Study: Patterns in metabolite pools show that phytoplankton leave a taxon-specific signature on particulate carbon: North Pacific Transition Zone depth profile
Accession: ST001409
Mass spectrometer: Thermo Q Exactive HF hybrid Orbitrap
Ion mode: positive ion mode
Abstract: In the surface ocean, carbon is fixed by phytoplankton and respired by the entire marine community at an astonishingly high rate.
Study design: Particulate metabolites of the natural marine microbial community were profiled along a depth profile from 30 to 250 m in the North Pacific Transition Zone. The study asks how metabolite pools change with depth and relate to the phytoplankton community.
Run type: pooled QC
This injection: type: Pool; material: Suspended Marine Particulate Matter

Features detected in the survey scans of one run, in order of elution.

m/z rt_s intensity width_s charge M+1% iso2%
141.014 1201 3.1e4 68 - - -
397.911 1201 2.9e4 124 - - -
115.123 1202 3.0e4 97 - - -
156.983 1203 3.1e4 22 - - -
165.064 1204 1.5e5 40 - - -
156.138 1204 2.8e4 53 - - -
159.016 1205 3.0e4 27 - - -
711.880 1205 2.9e4 75 - - -
97.065 1206 3.0e4 17 - - -
458.882 1206 2.9e4 127 - - -
227.472 1206 3.1e4 18 - - -
354.978 1206 3.1e4 101 - - -
150.102 1206 2.9e4 10 - - -
528.353 1206 2.9e4 22 - - -
177.055 1207 3.7e4 90 - - -
584.918 1207 2.9e4 7 - - -
106.038 1208 3.9e4 68 - - -
271.974 1208 2.9e4 9 - - -
183.035 1209 4.4e4 19 - - -
223.096 1209 4.0e4 54 - - -
209.070 1209 3.6e4 60 - - -
203.036 1212 3.1e4 33 - - -
128.093 1212 3.1e4 12 - - -
187.999 1214 3.6e4 41 - - -
95.049 1215 5.2e4 20 - - -
217.107 1215 4.5e4 44 - - -
208.039 1216 4.6e4 64 - - -
712.878 1217 4.3e4 14 - - -
395.008 1218 3.2e4 5 - - -
130.123 1218 2.8e4 24 - - -
120.982 1218 2.8e4 62 - - -
132.138 1219 9.8e4 330 - - -
181.048 1219 5.1e4 9 - - -
202.040 1219 5.0e4 42 - - -
84.045 1219 3.3e4 82 - - -
117.102 1219 3.0e4 109 - - -
154.044 1219 2.9e4 44 - - -
440.995 1219 2.9e4 41 - - -
105.954 1221 1.1e5 71 - - -
180.054 1224 4.6e4 31 - - -
124.004 1226 4.5e4 102 - - -
733.852 1226 3.5e4 58 - - -
155.107 1226 3.4e4 250 - - -
222.024 1226 2.9e4 12 - - -
140.015 1226 3.4e4 44 - - -
99.092 1227 3.1e4 55 - - -
123.964 1228 4.0e4 166 - - -
85.077 1230 1.5e5 5 - - -
111.039 1230 3.8e4 9 - - -
480.940 1230 3.2e4 64 - - -
151.097 1230 3.0e4 8 - - -
228.019 1230 2.9e4 96 - - -
91.095 1232 3.1e4 79 - - -
74.033 1233 3.1e4 6 - - -
193.063 1235 6.1e4 75 - - -
60.056 1235 4.0e4 55 - - -
266.223 1235 3.1e4 99 - - -
168.113 1236 3.2e4 72 - - -
227.474 1236 3.2e4 22 - - -
167.050 1239 4.8e4 8 - - -
109.101 1240 3.9e4 126 - - -
339.921 1242 3.1e4 44 - - -
499.951 1243 5.0e4 118 - - -
370.991 1243 3.3e4 78 - - -
138.103 1243 3.0e4 53 - - -
183.032 1244 3.5e4 36 - - -
73.077 1248 3.1e4 76 - - -
164.611 1248 2.9e4 15 - - -
183.035 1249 4.0e4 73 - - -
115.060 1249 3.7e4 7 - - -
307.956 1250 2.9e4 24 - - -
167.050 1251 4.0e4 8 - - -
95.050 1252 6.3e4 40 - - -
137.984 1252 3.2e4 107 - - -
605.893 1252 3.1e4 19 - - -
105.034 1252 3.1e4 72 - - -
147.113 1252 3.0e4 73 - - -
239.128 1253 3.0e4 25 - - -
193.002 1255 3.0e4 7 - - -
116.118 1256 3.3e4 80 - - -
227.475 1256 3.2e4 12 - - -
438.998 1257 7.9e4 232 - - -
650.884 1257 3.4e4 59 - - -
210.112 1257 3.0e4 19 - - -
397.912 1257 2.9e4 36 - - -
119.069 1258 3.6e4 97 - - -
456.884 1258 3.4e4 77 - - -
223.021 1258 3.2e4 76 - - -
153.091 1258 3.0e4 121 - - -
113.060 1258 2.9e4 59 - - -
167.107 1258 2.9e4 164 - - -
289.984 1258 2.9e4 13 - - -
125.986 1258 2.8e4 12 - - -
121.966 1259 9.3e4 40 - - -
183.032 1259 3.5e4 31 - - -
114.066 1259 3.0e4 14 - - -
313.176 1260 2.9e4 16 - - -
195.088 1261 3.2e4 86 - - -
141.014 1261 2.9e4 64 - - -
123.007 1262 3.7e4 93 - - -
277.199 1265 3.5e4 104 - - -
172.152 1265 3.0e4 27 - - -
108.081 1265 2.8e4 26 - - -
308.990 1266 3.3e4 134 - - -
85.040 1266 3.3e4 23 - - -
227.475 1267 3.6e4 10 - - -
105.954 1268 1.0e5 8 - - -
128.019 1269 4.3e4 79 - - -
147.977 1272 5.9e4 260 - - -
232.119 1272 3.2e4 216 - - -
156.038 1273 3.1e4 24 - - -
91.095 1273 2.9e4 47 - - -
223.096 1275 3.3e4 86 - - -
115.060 1277 4.3e4 8 - - -
627.911 1277 2.8e4 34 - - -
105.954 1278 9.5e4 44 - - -
228.019 1279 3.2e4 59 - - -
415.981 1280 4.3e4 62 - - -
227.472 1281 3.6e4 25 - - -
396.004 1281 3.0e4 9 - - -
188.128 1281 2.8e4 35 - - -
732.854 1282 2.8e4 20 - - -
167.050 1283 4.2e4 15 - - -
157.979 1283 3.1e4 44 - - -
120.102 1283 3.0e4 36 - - -
209.070 1284 2.8e4 26 - - -
416.978 1285 4.6e4 75 - - -
311.966 1286 3.1e4 10 - - -
105.043 1287 7.5e4 36 - - -
120.982 1288 2.9e4 55 - - -
713.878 1288 2.8e4 12 - - -
605.893 1288 3.5e4 57 - - -
113.091 1288 3.0e4 51 - - -
141.014 1291 2.8e4 36 - - -
238.988 1292 5.3e4 273 - - -
227.475 1292 3.3e4 15 - - -
123.394 1293 3.2e4 31 - - -
271.974 1293 2.9e4 41 - - -
194.059 1294 8.0e4 54 - - -
95.049 1299 5.4e4 38 - - -
411.989 1299 3.8e4 18 - - -
180.054 1300 3.6e4 21 - - -
181.051 1303 4.0e4 63 - - -
163.525 1303 3.5e4 96 - - -
164.611 1303 3.5e4 55 - - -
123.112 1306 3.9e4 7 - - -
164.178 1306 3.5e4 5 - - -
123.394 1307 3.0e4 14 - - -
710.879 1314 3.5e4 14 - - -
326.844 1314 3.1e4 6 - - -
169.046 1315 7.4e4 89 - - -
108.081 1315 2.9e4 16 - - -
85.051 1316 6.3e4 270 - - -
214.099 1316 4.7e4 12 - - -
731.852 1316 3.2e4 12 - - -
